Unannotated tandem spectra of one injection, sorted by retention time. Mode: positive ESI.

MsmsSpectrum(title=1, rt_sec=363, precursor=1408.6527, peakList={134.0959: 8.7, 408.1748: 26.4, 410.1693: 9.6, 634.2424: 8.6, 636.2377: 11.7, 773.4021: 100.0, 774.4046: 43.5, 775.3992: 16.0, 1370.7806: 8.1, 1406.6509: 15.3})

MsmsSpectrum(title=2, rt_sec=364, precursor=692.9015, peakList={139.1109: 2.9, 256.1906: 4.2, 580.8004: 3.0, 617.3686: 3.0, 623.3698: 5.0, 689.8873: 31.8, 690.3896: 23.7, 690.8885: 15.5, 691.3945: 9.7, 692.8983: 100.0})

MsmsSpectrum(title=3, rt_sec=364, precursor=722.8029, peakList={527.1845: 27.4, 685.8846: 63.2, 686.3930: 37.0, 687.3919: 33.1, 692.9021: 41.6, 693.3958: 53.0, 697.8822: 25.3, 700.8785: 51.6, 703.8923: 25.3, 722.7958: 100.0})

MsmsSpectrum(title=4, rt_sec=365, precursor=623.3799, peakList={347.1818: 13.4, 365.1907: 4.4, 501.3532: 15.9, 502.3565: 7.1, 519.3635: 9.4, 561.3748: 24.7, 562.3746: 8.8, 579.3845: 7.7, 580.3843: 4.4, 623.3758: 100.0})

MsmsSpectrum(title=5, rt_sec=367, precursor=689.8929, peakList={256.1904: 8.0, 495.2861: 4.9, 530.8020: 5.2, 617.8689: 8.0, 680.8793: 5.9, 681.3939: 6.4, 685.8878: 7.6, 686.3907: 9.3, 686.8870: 7.3, 689.8864: 100.0})

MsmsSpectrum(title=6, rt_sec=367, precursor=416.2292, peakList={109.0630: 31.4, 212.1754: 10.7, 225.1298: 24.9, 242.1581: 15.3, 244.1487: 13.6, 291.1467: 13.5, 308.1721: 12.0, 368.2200: 36.5, 398.2126: 39.1, 416.2250: 100.0})

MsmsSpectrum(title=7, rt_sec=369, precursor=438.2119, peakList={209.1365: 10.5, 269.1097: 8.8, 279.1767: 9.9, 325.1164: 9.0, 367.0378: 9.7, 369.1533: 9.9, 396.2136: 9.4, 423.1494: 9.0, 436.2325: 14.1, 438.2083: 100.0})

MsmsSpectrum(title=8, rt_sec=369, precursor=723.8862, peakList={692.8977: 100.0, 693.3953: 83.8, 693.9036: 26.0, 694.4144: 17.9, 700.8771: 50.0, 701.3764: 63.9, 701.8813: 37.3, 703.8890: 42.9, 704.3853: 18.1, 723.8856: 28.8})

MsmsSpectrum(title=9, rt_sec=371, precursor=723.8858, peakList={692.3903: 12.2, 692.8967: 100.0, 693.3964: 56.8, 693.9112: 14.3, 700.8796: 50.8, 701.3806: 25.2, 701.8820: 21.3, 703.8874: 35.1, 704.3859: 27.9, 704.8898: 16.2})

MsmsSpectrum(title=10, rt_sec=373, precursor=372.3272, peakList={98.0945: 8.6, 124.1113: 5.6, 129.0668: 7.3, 287.1245: 6.8, 293.2041: 13.4, 326.1547: 5.4, 333.2599: 5.3, 369.2247: 5.6, 370.3123: 24.2, 372.3234: 100.0})

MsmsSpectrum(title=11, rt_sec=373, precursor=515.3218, peakList={153.0188: 7.2, 202.1187: 9.4, 225.1181: 8.0, 235.0657: 7.9, 246.1392: 8.7, 352.2389: 8.9, 407.2040: 12.1, 445.1363: 7.9, 512.7992: 7.5, 515.3182: 100.0})

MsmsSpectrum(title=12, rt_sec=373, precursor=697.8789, peakList={171.1370: 6.1, 256.1861: 6.0, 536.5737: 4.5, 614.0209: 5.3, 693.4007: 10.5, 693.9010: 100.0, 694.3993: 95.8, 694.9029: 15.2, 695.4025: 14.8, 697.8764: 24.4})

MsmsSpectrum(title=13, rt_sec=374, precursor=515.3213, peakList={139.0858: 6.1, 175.1545: 5.8, 322.1482: 5.9, 334.2634: 7.5, 408.2087: 6.9, 420.7171: 7.5, 453.2608: 6.1, 462.2545: 6.0, 485.2789: 6.0, 515.3184: 100.0})

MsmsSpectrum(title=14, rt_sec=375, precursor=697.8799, peakList={171.1357: 6.3, 256.1867: 10.9, 682.3872: 5.1, 693.3967: 22.4, 693.8992: 100.0, 694.3990: 65.1, 694.9023: 34.9, 695.3964: 6.3, 695.9030: 5.0, 697.8719: 30.4})

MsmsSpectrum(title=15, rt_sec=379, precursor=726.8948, peakList={692.8962: 100.0, 693.3984: 84.8, 693.8968: 32.6, 700.8793: 56.1, 701.3794: 57.0, 701.8785: 23.9, 703.8870: 64.1, 704.3851: 45.4, 724.3845: 19.0, 726.8921: 28.2})

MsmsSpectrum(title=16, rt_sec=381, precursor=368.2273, peakList={91.0556: 3.2, 105.0731: 3.5, 124.0744: 4.4, 160.1189: 3.4, 216.1428: 3.2, 254.1568: 5.8, 272.1630: 3.8, 350.2109: 6.5, 351.2275: 4.6, 368.2234: 100.0})

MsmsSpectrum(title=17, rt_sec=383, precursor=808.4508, peakList={151.0921: 7.7, 256.1920: 11.6, 313.2737: 9.2, 570.3333: 7.6, 617.3739: 10.6, 700.8777: 9.9, 760.3593: 9.5, 777.6849: 7.2, 791.4440: 9.4, 808.4449: 100.0})

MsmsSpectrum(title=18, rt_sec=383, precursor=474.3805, peakList={97.0640: 10.5, 236.1483: 33.6, 236.1837: 6.7, 237.1494: 6.3, 345.6837: 6.1, 384.2183: 6.4, 456.3699: 19.5, 457.3763: 8.0, 472.3221: 7.1, 474.3782: 100.0})

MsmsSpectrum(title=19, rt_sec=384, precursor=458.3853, peakList={134.0952: 17.9, 139.1087: 8.5, 223.1202: 15.1, 236.1452: 9.9, 273.1863: 10.2, 295.1822: 12.0, 366.2147: 8.9, 403.8890: 9.3, 414.4250: 8.9, 458.3820: 100.0})

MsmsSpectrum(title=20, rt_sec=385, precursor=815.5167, peakList={140.0995: 7.9, 441.2105: 10.6, 493.2745: 8.1, 700.8721: 14.5, 701.3835: 11.2, 703.8856: 17.2, 704.3817: 11.3, 704.4399: 9.6, 721.3467: 8.4, 815.5118: 100.0})

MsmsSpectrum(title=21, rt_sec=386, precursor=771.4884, peakList={216.1108: 8.1, 227.1416: 6.9, 318.1848: 8.5, 693.3989: 7.9, 701.8820: 7.6, 713.3770: 7.2, 715.3719: 7.1, 719.8721: 7.9, 761.3321: 7.4, 771.4857: 100.0})

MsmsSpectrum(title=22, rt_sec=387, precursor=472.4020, peakList={218.1461: 3.9, 236.1493: 6.4, 250.1209: 4.5, 285.0944: 4.4, 312.6771: 4.9, 349.3460: 4.3, 441.2687: 6.9, 452.2868: 6.1, 453.2228: 4.4, 472.4003: 100.0})

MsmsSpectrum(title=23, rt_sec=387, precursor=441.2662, peakList={151.0799: 10.1, 175.0597: 11.8, 361.2233: 13.7, 371.1606: 13.7, 399.7758: 12.0, 409.2027: 10.1, 425.2569: 10.5, 438.7570: 12.6, 439.2497: 11.3, 441.2627: 100.0})

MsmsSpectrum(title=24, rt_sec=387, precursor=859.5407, peakList={580.2921: 7.1, 689.8873: 8.6, 690.3949: 19.8, 692.8959: 14.2, 693.8897: 10.4, 700.8865: 8.8, 702.3724: 6.7, 703.8811: 11.1, 704.3864: 18.5, 859.5391: 100.0})

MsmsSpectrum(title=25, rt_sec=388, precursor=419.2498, peakList={175.0726: 8.4, 233.1133: 7.3, 331.8148: 7.3, 351.1856: 7.3, 375.1699: 7.3, 402.2543: 6.8, 403.2969: 7.5, 416.7508: 7.7, 417.2551: 8.7, 419.2497: 100.0})

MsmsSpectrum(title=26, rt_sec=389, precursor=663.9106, peakList={139.1108: 18.0, 171.1385: 27.5, 224.1630: 13.3, 256.1885: 100.0, 257.1964: 20.7, 308.1950: 10.6, 313.1414: 12.8, 556.5388: 10.6, 639.3808: 16.3, 661.0104: 12.4})

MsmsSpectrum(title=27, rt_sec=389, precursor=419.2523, peakList={318.1628: 6.0, 321.2433: 6.5, 323.1791: 5.1, 331.1519: 11.1, 351.1927: 5.8, 369.2335: 5.8, 395.7065: 5.3, 416.2519: 9.6, 417.2514: 5.7, 419.2485: 100.0})

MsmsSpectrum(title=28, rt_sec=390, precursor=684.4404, peakList={134.0951: 19.9, 139.1097: 14.3, 171.1369: 16.2, 256.1898: 95.0, 257.1924: 24.9, 617.3633: 81.1, 617.8668: 100.0, 618.3675: 46.4, 682.8787: 17.6, 684.4363: 17.0})

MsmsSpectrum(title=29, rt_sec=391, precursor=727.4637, peakList={692.8940: 9.5, 693.3950: 15.4, 693.8939: 9.7, 700.8860: 5.1, 701.8931: 4.9, 702.8829: 3.7, 704.3868: 8.4, 704.8891: 5.2, 724.8729: 3.0, 727.4592: 100.0})

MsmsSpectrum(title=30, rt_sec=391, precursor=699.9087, peakList={134.0951: 12.0, 276.0727: 8.2, 334.2560: 11.7, 487.2757: 8.6, 695.8882: 9.5, 696.8906: 22.6, 697.3903: 34.4, 697.8937: 20.2, 698.3900: 14.1, 699.9002: 100.0})

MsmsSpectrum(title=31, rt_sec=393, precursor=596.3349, peakList={256.1905: 6.8, 263.1361: 8.0, 363.1882: 24.9, 364.1968: 8.9, 383.1920: 14.4, 384.1980: 10.7, 401.1983: 12.2, 402.2121: 9.7, 476.2681: 7.8, 596.3289: 100.0})

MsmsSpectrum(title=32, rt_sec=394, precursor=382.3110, peakList={167.0451: 8.9, 188.1380: 9.6, 217.0825: 13.4, 299.1257: 8.9, 301.1360: 13.6, 334.2379: 12.2, 363.1972: 13.6, 364.3023: 25.8, 380.2721: 16.5, 382.3095: 100.0})

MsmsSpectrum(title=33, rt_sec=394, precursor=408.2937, peakList={121.1008: 11.7, 203.1812: 10.3, 221.1934: 9.6, 243.0450: 9.4, 255.1886: 12.2, 271.0263: 10.3, 331.1594: 12.2, 339.1941: 9.7, 375.2253: 12.7, 408.2922: 100.0})

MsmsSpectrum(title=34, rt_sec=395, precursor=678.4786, peakList={134.0943: 24.3, 139.1117: 16.0, 171.1379: 10.0, 256.1902: 100.0, 257.1939: 8.6, 582.3322: 7.5, 617.3674: 33.8, 617.8632: 29.3, 618.3660: 9.2, 678.4770: 14.7})

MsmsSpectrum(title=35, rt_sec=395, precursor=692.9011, peakList={134.0949: 4.3, 256.1897: 8.4, 624.8711: 3.8, 681.3837: 4.5, 687.8970: 3.7, 689.8875: 28.2, 690.3885: 27.5, 690.8865: 14.0, 691.3858: 7.0, 692.8956: 100.0})

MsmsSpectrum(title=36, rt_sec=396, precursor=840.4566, peakList={177.0826: 2.7, 384.1850: 4.7, 483.2581: 6.2, 522.2938: 4.4, 523.2955: 3.6, 606.3195: 3.8, 649.7906: 3.0, 726.3771: 3.3, 790.9232: 2.8, 840.4490: 100.0})

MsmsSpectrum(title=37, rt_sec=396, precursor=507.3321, peakList={186.0287: 11.0, 270.0179: 9.6, 273.1141: 12.9, 280.1453: 12.1, 285.1210: 9.6, 302.6886: 9.6, 371.2009: 9.6, 426.7272: 11.5, 427.4594: 9.6, 507.3275: 100.0})

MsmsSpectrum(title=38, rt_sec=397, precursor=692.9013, peakList={256.1884: 10.3, 617.8705: 4.3, 618.3609: 5.8, 624.3815: 6.0, 624.8862: 6.3, 689.8875: 34.9, 690.3890: 31.9, 690.8918: 18.9, 691.3868: 4.9, 692.8966: 100.0})

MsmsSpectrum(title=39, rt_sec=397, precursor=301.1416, peakList={115.0753: 7.6, 117.0652: 5.9, 135.1160: 5.5, 183.1136: 9.3, 187.1078: 7.8, 197.1414: 5.9, 250.9018: 6.1, 261.0759: 5.7, 278.6976: 6.1, 301.1392: 100.0})

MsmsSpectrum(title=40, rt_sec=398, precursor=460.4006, peakList={131.0459: 3.3, 144.1017: 4.2, 185.0796: 3.5, 212.0740: 3.2, 262.0931: 3.5, 384.0996: 5.2, 399.0949: 4.2, 440.1441: 3.7, 458.3799: 7.5, 460.3982: 100.0})

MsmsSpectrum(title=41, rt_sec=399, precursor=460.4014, peakList={122.0685: 2.5, 165.0623: 2.4, 251.1982: 2.7, 304.2070: 2.5, 369.2410: 2.1, 399.0909: 2.6, 434.8112: 2.8, 457.2804: 2.4, 458.3799: 8.0, 460.3976: 100.0})

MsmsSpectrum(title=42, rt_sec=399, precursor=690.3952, peakList={134.0954: 17.8, 171.1364: 23.5, 256.1881: 82.8, 443.1692: 13.9, 617.3580: 34.4, 617.8698: 30.6, 618.8776: 17.8, 624.3727: 29.2, 624.8723: 28.5, 690.3854: 100.0})

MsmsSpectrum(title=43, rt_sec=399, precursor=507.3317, peakList={117.0652: 5.0, 133.0839: 5.6, 142.0637: 5.0, 171.0628: 5.0, 191.1149: 6.2, 241.1188: 5.0, 395.3027: 5.3, 403.2489: 4.7, 505.3102: 11.8, 507.3273: 100.0})

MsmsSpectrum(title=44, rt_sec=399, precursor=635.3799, peakList={103.8587: 9.7, 134.0984: 9.9, 184.1223: 10.3, 261.1498: 10.1, 311.0141: 10.8, 428.6986: 10.1, 513.3448: 14.5, 573.3799: 50.2, 574.3751: 9.9, 635.3733: 100.0})

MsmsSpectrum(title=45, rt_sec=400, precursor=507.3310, peakList={143.0856: 3.8, 164.1123: 3.8, 171.0611: 4.1, 215.0990: 3.8, 229.1281: 4.6, 421.2128: 5.7, 436.2500: 6.2, 445.2068: 4.1, 505.3044: 6.1, 507.3278: 100.0})

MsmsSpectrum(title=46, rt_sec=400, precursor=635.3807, peakList={133.1068: 15.1, 210.1882: 15.6, 247.2038: 16.6, 409.1898: 16.4, 514.3575: 20.8, 553.3243: 20.3, 573.3671: 46.0, 575.3892: 20.8, 591.3839: 22.9, 635.3745: 100.0})

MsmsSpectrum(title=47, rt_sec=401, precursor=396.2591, peakList={319.2254: 13.5, 332.2012: 30.2, 334.2046: 11.8, 348.7169: 12.0, 350.2128: 100.0, 351.2105: 39.5, 352.2107: 11.6, 353.1984: 11.8, 377.3047: 11.6, 382.0244: 10.8})

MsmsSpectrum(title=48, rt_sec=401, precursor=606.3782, peakList={255.0137: 73.8, 257.0966: 81.5, 334.2263: 78.5, 368.7476: 81.5, 469.0138: 75.4, 543.3248: 72.3, 571.3704: 73.8, 587.3714: 75.4, 603.4271: 100.0, 604.3323: 81.5})

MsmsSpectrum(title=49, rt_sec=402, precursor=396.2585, peakList={133.0815: 16.6, 271.1470: 12.7, 316.2022: 10.6, 319.2261: 19.0, 320.2241: 11.7, 332.2041: 32.3, 350.2131: 100.0, 351.2095: 20.3, 352.2121: 11.0, 396.2542: 42.3})

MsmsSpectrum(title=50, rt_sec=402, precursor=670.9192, peakList={139.1099: 17.1, 171.1378: 18.7, 256.1885: 100.0, 257.1922: 26.7, 291.1682: 21.6, 359.2119: 13.2, 559.3483: 17.7, 560.3472: 23.0, 606.8710: 13.8, 653.4025: 20.8})

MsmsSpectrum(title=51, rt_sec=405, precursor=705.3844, peakList={361.1985: 4.4, 362.2022: 2.6, 515.3706: 3.2, 575.3917: 16.4, 576.3949: 6.5, 593.4000: 5.6, 637.3930: 100.0, 638.3962: 37.1, 639.3991: 9.0, 705.3792: 5.4})

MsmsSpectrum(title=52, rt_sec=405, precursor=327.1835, peakList={250.1576: 66.0, 258.1373: 39.3, 272.1516: 77.9, 273.1597: 100.0, 280.1678: 91.6, 281.1581: 52.9, 282.1649: 39.9, 296.1794: 71.4, 302.1633: 93.8, 312.1761: 69.6})

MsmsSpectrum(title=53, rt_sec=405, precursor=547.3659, peakList={160.9940: 55.1, 161.0937: 58.2, 199.1501: 52.1, 223.1546: 67.3, 291.1580: 80.6, 308.2375: 53.1, 380.2653: 58.2, 395.3168: 100.0, 404.2377: 55.1, 529.3571: 76.5})

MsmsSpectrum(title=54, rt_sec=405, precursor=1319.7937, peakList={627.3476: 3.0, 637.3933: 100.0, 638.3947: 36.9, 639.3962: 9.0, 640.3972: 2.4, 705.3799: 19.5, 706.3849: 10.0, 1273.7721: 2.1, 1319.7823: 6.9})

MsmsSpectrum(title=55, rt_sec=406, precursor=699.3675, peakList={197.0830: 11.5, 215.0941: 24.9, 233.1034: 12.2, 309.1747: 17.8, 327.1827: 23.1, 405.2287: 11.1, 621.3299: 24.9, 637.3923: 19.7, 696.8930: 12.5, 699.3642: 100.0})

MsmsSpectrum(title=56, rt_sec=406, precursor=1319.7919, peakList={628.3506: 4.3, 637.3928: 100.0, 638.3963: 41.8, 639.3979: 9.4, 640.4007: 2.3, 705.3786: 18.6, 706.3864: 5.1, 707.3812: 2.5, 1273.7734: 2.0, 1319.7845: 13.3})

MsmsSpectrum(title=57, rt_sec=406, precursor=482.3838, peakList={293.1642: 7.3, 302.1617: 17.4, 310.1481: 8.3, 312.1778: 7.0, 327.6818: 7.4, 379.3206: 10.8, 380.3184: 10.1, 395.3119: 34.3, 396.3144: 9.8, 482.3797: 100.0})

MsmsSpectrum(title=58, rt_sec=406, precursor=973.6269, peakList={289.1786: 4.7, 488.3486: 4.6, 575.3923: 11.0, 593.4051: 5.7, 627.2448: 4.6, 637.3916: 100.0, 638.3953: 38.9, 639.3903: 11.5, 640.3932: 6.1, 973.6254: 13.2})

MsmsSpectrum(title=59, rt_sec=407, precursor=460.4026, peakList={458.3352: 0.5, 460.3992: 100.0})

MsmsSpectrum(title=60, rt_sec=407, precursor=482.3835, peakList={121.0699: 5.7, 121.1006: 6.3, 327.1831: 7.5, 379.3152: 16.6, 380.3151: 6.0, 395.3096: 56.6, 396.3145: 20.0, 480.2798: 7.2, 480.3114: 4.9, 482.3796: 100.0})

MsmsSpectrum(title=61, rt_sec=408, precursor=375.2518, peakList={98.9781: 6.9, 187.1077: 5.9, 216.1512: 5.8, 251.1603: 5.9, 265.1631: 6.3, 312.1772: 12.8, 324.1084: 7.2, 332.1737: 7.2, 353.2025: 5.9, 375.2484: 100.0})

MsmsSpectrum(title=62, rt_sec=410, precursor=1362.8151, peakList={341.2789: 8.9, 365.2931: 9.3, 637.3990: 9.6, 750.4440: 12.4, 1193.3143: 10.0, 1246.2605: 8.5, 1277.8882: 8.7, 1286.0408: 8.5, 1294.6133: 9.6, 1362.8027: 100.0})

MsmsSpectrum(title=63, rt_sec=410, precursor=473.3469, peakList={290.1911: 9.7, 312.6766: 7.7, 351.2677: 8.5, 355.2030: 7.6, 402.1624: 7.4, 427.7266: 7.9, 433.1319: 8.0, 436.2714: 8.5, 470.7701: 8.3, 473.3444: 100.0})

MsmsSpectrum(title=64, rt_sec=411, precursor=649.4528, peakList={191.1456: 10.2, 207.0984: 25.0, 313.2723: 10.6, 336.2516: 11.0, 337.2322: 49.4, 338.2333: 16.9, 343.2172: 15.8, 353.2063: 13.5, 624.8846: 10.4, 649.4484: 100.0})

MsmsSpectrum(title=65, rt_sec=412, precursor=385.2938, peakList={176.0803: 3.9, 333.0710: 3.0, 341.2054: 3.6, 359.2310: 3.2, 364.2863: 3.7, 367.2217: 3.2, 382.3058: 14.2, 383.2552: 4.6, 383.3001: 6.3, 385.2928: 100.0})

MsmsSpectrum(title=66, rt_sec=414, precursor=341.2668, peakList={111.8675: 7.9, 139.0269: 6.3, 186.9200: 6.0, 214.1049: 6.3, 221.8625: 6.0, 270.7901: 6.2, 274.8799: 6.5, 339.2401: 10.0, 339.2968: 6.9, 341.2635: 100.0})

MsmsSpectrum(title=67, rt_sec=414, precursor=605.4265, peakList={162.0257: 9.6, 187.1191: 9.2, 312.0153: 9.4, 384.2244: 9.4, 403.2209: 9.6, 422.2816: 11.6, 462.2497: 9.6, 603.1404: 9.4, 603.3054: 9.6, 605.4216: 100.0})

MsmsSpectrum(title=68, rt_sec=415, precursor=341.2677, peakList={129.0702: 5.6, 195.1783: 5.9, 198.0725: 5.3, 311.6778: 5.3, 318.2089: 5.9, 319.6805: 6.6, 321.1590: 5.3, 332.8779: 5.9, 339.2870: 8.1, 341.2654: 100.0})

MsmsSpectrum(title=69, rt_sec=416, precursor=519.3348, peakList={45.0606: 28.1, 157.1030: 30.8, 185.0525: 28.1, 254.0930: 28.1, 286.1468: 28.1, 347.1651: 29.7, 371.4588: 30.8, 475.4761: 30.3, 516.8432: 43.2, 517.3748: 100.0})

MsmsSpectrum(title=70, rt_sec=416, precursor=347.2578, peakList={166.0625: 28.9, 202.1579: 25.5, 273.1600: 33.2, 281.1572: 26.2, 296.6896: 25.5, 302.1665: 30.9, 303.1723: 28.9, 304.2046: 33.9, 332.2040: 99.7, 347.2560: 100.0})

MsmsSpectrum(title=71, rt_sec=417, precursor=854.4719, peakList={113.9273: 8.3, 177.0560: 8.6, 184.0764: 8.3, 190.1092: 7.9, 368.2092: 8.3, 493.3310: 8.4, 609.3485: 8.7, 697.1696: 8.4, 835.8885: 8.4, 854.4630: 100.0})

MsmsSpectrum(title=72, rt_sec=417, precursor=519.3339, peakList={184.0683: 8.5, 210.1191: 9.7, 426.7353: 10.6, 472.1835: 9.5, 480.4630: 7.7, 491.3127: 7.7, 507.4893: 7.9, 516.8766: 7.3, 517.3691: 100.0, 519.3281: 53.2})

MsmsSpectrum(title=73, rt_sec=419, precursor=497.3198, peakList={95.0845: 7.0, 226.9488: 9.5, 274.7014: 8.0, 303.9567: 6.7, 385.1800: 9.3, 453.7174: 7.0, 494.8417: 12.5, 495.2999: 14.9, 495.5520: 7.7, 497.3182: 100.0})

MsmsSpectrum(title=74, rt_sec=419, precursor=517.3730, peakList={236.1587: 9.0, 314.2796: 8.2, 385.1906: 10.0, 392.2334: 8.4, 408.9922: 7.9, 413.1690: 8.2, 420.8508: 9.2, 515.2571: 7.8, 515.3086: 8.7, 517.3667: 100.0})

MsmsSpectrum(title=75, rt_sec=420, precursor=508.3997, peakList={179.1274: 6.3, 352.8546: 5.7, 377.1382: 6.3, 405.3346: 9.9, 406.3348: 7.6, 421.3288: 39.2, 422.3328: 9.1, 464.1983: 5.9, 505.3615: 6.0, 508.3935: 100.0})

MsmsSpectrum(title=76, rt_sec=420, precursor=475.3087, peakList={159.1125: 8.3, 200.0634: 13.7, 229.1430: 8.3, 236.1465: 11.8, 460.2444: 9.2, 472.7904: 8.6, 473.2840: 10.6, 473.3430: 81.0, 473.4121: 9.7, 475.3040: 100.0})

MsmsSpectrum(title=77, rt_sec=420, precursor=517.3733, peakList={103.0629: 9.1, 133.0471: 9.1, 174.0889: 8.0, 191.1477: 7.8, 318.1127: 8.0, 385.1837: 9.2, 456.2308: 8.0, 479.1980: 10.3, 515.2864: 10.5, 517.3662: 100.0})

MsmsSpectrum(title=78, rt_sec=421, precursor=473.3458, peakList={181.0186: 7.7, 189.1059: 10.4, 267.2771: 7.4, 289.6825: 7.3, 313.2784: 11.3, 314.1527: 8.5, 373.2174: 8.1, 373.2867: 7.7, 385.2326: 8.8, 473.3443: 100.0})

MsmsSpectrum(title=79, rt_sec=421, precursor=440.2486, peakList={228.1491: 2.3, 254.1536: 2.0, 282.1524: 1.8, 350.2135: 5.8, 368.2245: 34.7, 369.2298: 7.9, 370.2249: 2.0, 422.2383: 3.9, 438.2325: 1.8, 440.2455: 100.0})

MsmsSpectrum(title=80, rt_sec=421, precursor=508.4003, peakList={142.9454: 11.9, 187.1026: 10.4, 350.8988: 10.3, 405.3265: 18.2, 421.3284: 55.7, 422.3240: 22.2, 453.2988: 9.4, 457.6996: 10.3, 506.2977: 9.9, 508.3983: 100.0})

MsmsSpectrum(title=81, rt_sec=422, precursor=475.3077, peakList={118.9616: 4.4, 149.0998: 4.5, 241.1001: 4.3, 255.2049: 4.9, 276.1521: 4.4, 287.1715: 4.7, 436.3029: 4.4, 472.4084: 4.3, 473.3437: 100.0, 475.3058: 75.3})

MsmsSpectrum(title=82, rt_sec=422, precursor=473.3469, peakList={117.0675: 8.9, 131.0939: 9.2, 188.1085: 8.3, 201.0927: 8.1, 210.1164: 8.1, 219.1348: 7.8, 289.1853: 8.3, 407.2199: 7.7, 471.3055: 7.8, 473.3449: 100.0})

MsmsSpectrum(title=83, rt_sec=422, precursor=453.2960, peakList={155.0939: 9.6, 221.0808: 9.6, 271.1704: 8.8, 330.1675: 17.0, 351.2035: 20.0, 362.7189: 9.6, 386.1891: 8.8, 451.2668: 17.5, 451.2784: 9.5, 453.2901: 100.0})

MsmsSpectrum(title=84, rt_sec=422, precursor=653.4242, peakList={133.1070: 11.1, 184.0793: 11.1, 197.1243: 11.5, 343.2218: 44.5, 344.2274: 18.8, 384.2184: 13.7, 413.2832: 10.5, 649.4538: 13.7, 651.5170: 12.7, 653.4195: 100.0})

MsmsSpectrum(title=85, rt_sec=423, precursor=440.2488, peakList={166.0887: 2.4, 254.1539: 2.6, 350.2168: 5.4, 351.2138: 3.1, 368.2249: 34.6, 369.2253: 15.4, 370.2231: 3.9, 395.2283: 2.5, 438.2256: 2.6, 440.2470: 100.0})

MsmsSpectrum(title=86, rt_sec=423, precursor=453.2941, peakList={351.2007: 12.1, 351.7013: 6.4, 367.6906: 7.5, 385.1771: 6.3, 386.1798: 7.3, 393.2145: 6.6, 437.1852: 7.2, 450.2829: 10.7, 450.8236: 7.4, 453.2931: 100.0})

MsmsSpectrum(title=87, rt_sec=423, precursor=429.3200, peakList={133.0842: 6.3, 180.0724: 5.6, 190.1919: 5.5, 201.1333: 7.3, 243.1324: 5.8, 296.1145: 5.8, 319.2258: 5.8, 381.2672: 6.8, 386.1837: 7.5, 429.3189: 100.0})

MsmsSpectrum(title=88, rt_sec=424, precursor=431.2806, peakList={122.0586: 5.1, 133.0979: 3.9, 226.9486: 10.2, 235.1236: 4.0, 329.1772: 5.4, 330.1838: 3.9, 365.1985: 4.0, 428.3943: 4.1, 429.3176: 100.0, 431.2788: 95.3})

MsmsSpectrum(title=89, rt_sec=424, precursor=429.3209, peakList={133.0841: 6.5, 148.1317: 9.3, 159.0401: 6.4, 210.1149: 7.1, 214.1255: 6.6, 358.2070: 7.4, 388.1690: 7.3, 390.2659: 7.6, 427.2346: 11.6, 429.3169: 100.0})

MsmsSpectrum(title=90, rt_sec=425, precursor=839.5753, peakList={149.0877: 5.7, 248.1605: 6.0, 367.3431: 6.1, 566.8513: 6.1, 613.2417: 5.7, 771.0886: 5.7, 807.8508: 5.7, 813.9608: 6.0, 837.4845: 7.0, 839.5715: 100.0})

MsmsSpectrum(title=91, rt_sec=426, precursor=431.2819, peakList={144.0747: 2.4, 309.1777: 2.7, 329.1891: 6.7, 366.2928: 2.7, 378.2645: 2.4, 387.8655: 4.1, 411.9044: 2.6, 428.2614: 2.9, 429.3168: 34.8, 431.2787: 100.0})

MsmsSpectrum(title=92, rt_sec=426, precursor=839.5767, peakList={159.1153: 5.0, 184.0720: 6.0, 193.1290: 7.3, 217.0507: 6.2, 291.1177: 4.9, 311.1968: 5.4, 313.2824: 5.4, 435.8497: 6.1, 837.5142: 9.8, 839.5696: 100.0})

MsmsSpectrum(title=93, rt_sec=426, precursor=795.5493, peakList={224.1484: 6.2, 244.9943: 5.9, 373.2027: 6.5, 430.2622: 8.2, 455.1892: 7.8, 456.1797: 9.7, 496.7411: 5.9, 708.3875: 6.5, 754.0496: 7.2, 795.5418: 100.0})

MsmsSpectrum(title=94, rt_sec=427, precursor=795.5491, peakList={265.1762: 2.2, 313.2707: 2.7, 494.9680: 2.3, 503.6539: 2.0, 560.3252: 2.1, 597.3267: 2.2, 610.3463: 2.4, 744.8788: 2.2, 761.4678: 2.2, 795.5433: 100.0})

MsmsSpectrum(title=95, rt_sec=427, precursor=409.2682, peakList={132.0916: 8.2, 180.1175: 7.2, 210.1134: 6.2, 241.0969: 7.3, 289.1803: 6.5, 290.2319: 6.3, 390.3066: 6.7, 390.3716: 6.8, 406.7524: 8.8, 409.2669: 100.0})

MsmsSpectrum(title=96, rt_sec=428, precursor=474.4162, peakList={109.0955: 6.3, 129.8820: 7.0, 145.1046: 6.3, 161.8940: 6.4, 177.0057: 9.2, 218.1370: 6.3, 297.2360: 6.4, 431.2535: 6.6, 472.1618: 7.1, 474.4152: 100.0})

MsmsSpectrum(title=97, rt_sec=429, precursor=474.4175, peakList={187.1214: 1.7, 219.0520: 2.1, 313.2786: 2.0, 410.2655: 2.4, 434.7570: 1.8, 438.3043: 2.0, 454.3455: 2.3, 471.3386: 1.9, 472.4039: 4.1, 474.4138: 100.0})

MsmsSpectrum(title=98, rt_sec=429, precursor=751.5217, peakList={134.0869: 3.4, 164.0894: 3.1, 256.1912: 3.7, 368.2204: 4.0, 415.1622: 3.6, 540.1979: 3.8, 617.3730: 3.1, 748.4788: 4.3, 748.9635: 3.3, 751.5159: 100.0})

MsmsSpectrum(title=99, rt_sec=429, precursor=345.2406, peakList={95.0923: 10.1, 106.0854: 15.7, 156.0320: 10.6, 195.1199: 10.1, 296.1823: 9.9, 303.1697: 9.5, 311.6636: 10.4, 312.1719: 15.0, 343.2248: 15.0, 345.2401: 100.0})

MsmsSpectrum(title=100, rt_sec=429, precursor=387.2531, peakList={230.0660: 8.0, 302.2140: 7.4, 324.1478: 8.2, 338.2191: 7.2, 351.7079: 7.3, 370.1287: 8.9, 385.1762: 8.4, 385.2341: 9.4, 385.2889: 44.4, 387.2510: 100.0})

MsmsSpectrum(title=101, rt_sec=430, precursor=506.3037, peakList={296.1378: 2.7, 297.1420: 1.1, 298.1321: 1.4, 324.1320: 5.5, 325.1364: 1.2, 429.3208: 1.0, 436.3221: 4.5, 437.3282: 3.6, 504.2844: 2.7, 506.3001: 100.0})

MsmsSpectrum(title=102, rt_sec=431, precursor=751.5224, peakList={237.1356: 2.0, 263.1476: 1.6, 278.1696: 2.0, 326.1324: 1.6, 345.1800: 1.8, 699.3726: 1.6, 738.8389: 1.8, 740.4250: 1.6, 749.4700: 1.7, 751.5161: 100.0})

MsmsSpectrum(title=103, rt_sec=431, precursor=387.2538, peakList={175.9347: 6.7, 191.0625: 6.9, 285.1609: 6.9, 337.1693: 6.6, 342.2120: 7.0, 357.2275: 6.9, 385.1742: 12.8, 385.2351: 10.7, 385.2868: 15.5, 387.2515: 100.0})

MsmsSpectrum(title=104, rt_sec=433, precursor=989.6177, peakList={296.1363: 7.1, 298.1350: 3.3, 324.1297: 6.3, 326.1291: 2.4, 506.2997: 100.0, 507.3024: 24.1, 508.2976: 37.3, 509.2986: 11.4})

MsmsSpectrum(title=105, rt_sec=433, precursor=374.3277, peakList={112.1201: 10.8, 119.0503: 12.5, 268.2977: 34.0, 269.3074: 26.9, 270.3085: 11.6, 308.1037: 12.3, 308.2155: 11.2, 356.3150: 100.0, 357.3160: 36.8, 374.3242: 94.4})

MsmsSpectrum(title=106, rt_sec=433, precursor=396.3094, peakList={115.0858: 7.7, 225.1175: 6.8, 239.0488: 7.5, 263.1314: 7.2, 283.1444: 6.6, 319.2191: 6.6, 350.2360: 6.8, 373.7182: 7.8, 375.2158: 8.9, 396.3060: 100.0})

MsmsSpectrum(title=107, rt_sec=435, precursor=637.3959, peakList={361.1954: 16.6, 368.2182: 13.5, 459.2739: 10.3, 515.3686: 23.0, 575.3820: 14.2, 576.3892: 20.1, 593.3990: 17.4, 594.4074: 10.9, 635.3774: 9.6, 637.3915: 100.0})

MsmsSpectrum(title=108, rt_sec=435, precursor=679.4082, peakList={254.1219: 15.2, 345.2399: 11.8, 354.7122: 13.8, 459.2753: 13.8, 497.3659: 13.4, 557.3840: 24.3, 617.3976: 23.4, 676.4283: 16.8, 677.2963: 15.6, 679.4014: 100.0})

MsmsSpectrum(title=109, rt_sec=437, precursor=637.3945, peakList={221.1331: 10.1, 361.1942: 15.2, 459.2798: 15.1, 516.3646: 9.1, 575.3935: 38.0, 576.3937: 21.1, 593.3929: 7.9, 594.3980: 12.6, 635.3741: 14.9, 637.3942: 100.0})

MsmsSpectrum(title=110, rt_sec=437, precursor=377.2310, peakList={120.0802: 8.7, 159.0076: 8.7, 252.1461: 9.2, 279.1537: 9.4, 282.1715: 9.4, 332.4104: 10.9, 371.2755: 8.9, 375.2131: 12.9, 375.2527: 11.2, 377.2292: 100.0})

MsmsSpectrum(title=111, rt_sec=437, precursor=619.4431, peakList={134.0918: 1.5, 193.0961: 1.5, 232.1636: 1.3, 321.1765: 2.3, 361.2349: 1.4, 407.7267: 1.6, 443.2991: 1.5, 511.2862: 1.6, 617.1125: 1.4, 619.4399: 100.0})

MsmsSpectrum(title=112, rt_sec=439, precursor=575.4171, peakList={179.0852: 2.6, 190.0790: 2.6, 259.2155: 2.8, 326.9060: 2.8, 362.8893: 3.0, 413.3819: 7.7, 460.3091: 3.4, 504.4763: 2.8, 573.3987: 3.2, 575.4113: 100.0})

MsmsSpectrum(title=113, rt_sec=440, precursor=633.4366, peakList={149.1022: 9.4, 295.2105: 11.0, 361.1902: 9.4, 362.3056: 8.2, 390.1790: 8.2, 575.3885: 12.4, 576.3856: 11.3, 593.3945: 11.0, 631.3301: 8.3, 633.4333: 100.0})

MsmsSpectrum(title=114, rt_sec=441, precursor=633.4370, peakList={165.0853: 7.7, 361.1939: 11.2, 417.2495: 7.2, 425.2783: 7.2, 497.7216: 7.7, 515.3685: 11.5, 575.3924: 13.4, 619.3729: 8.3, 630.3365: 11.4, 633.4324: 100.0})

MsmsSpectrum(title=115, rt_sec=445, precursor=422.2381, peakList={236.1436: 2.8, 304.2076: 3.4, 308.1632: 3.2, 321.2386: 3.7, 332.2015: 23.8, 333.2055: 6.1, 350.2124: 29.4, 351.2181: 9.6, 419.2776: 2.6, 422.2344: 100.0})

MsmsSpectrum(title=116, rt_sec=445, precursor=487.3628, peakList={158.1049: 3.4, 234.1018: 4.2, 269.2430: 3.4, 306.1609: 4.2, 322.1120: 3.1, 382.9781: 3.2, 430.2049: 3.1, 433.0779: 3.3, 448.3070: 3.8, 487.3597: 100.0})

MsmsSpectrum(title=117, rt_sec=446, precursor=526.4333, peakList={131.0527: 51.1, 133.0808: 40.5, 177.1098: 44.3, 196.9117: 42.0, 224.1243: 41.2, 250.1613: 50.4, 327.1991: 100.0, 381.8883: 38.2, 509.4002: 54.2, 526.4268: 42.7})

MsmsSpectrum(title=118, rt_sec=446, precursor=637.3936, peakList={313.2692: 13.4, 321.2372: 18.7, 341.2058: 20.3, 342.2118: 14.2, 361.1969: 18.9, 495.3327: 15.2, 515.3722: 16.2, 594.3894: 16.8, 635.3754: 100.0, 637.3895: 86.8})

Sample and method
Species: Cyanobacteria
Instrument: maXis
Preparation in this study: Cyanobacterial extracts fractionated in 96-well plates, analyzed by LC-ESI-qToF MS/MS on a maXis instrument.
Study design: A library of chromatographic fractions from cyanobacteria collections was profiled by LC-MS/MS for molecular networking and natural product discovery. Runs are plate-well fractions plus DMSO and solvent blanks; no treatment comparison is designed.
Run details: method: LC-ESI-qToF MS/MS, maXis
Title: Cyanobacteria
MassIVE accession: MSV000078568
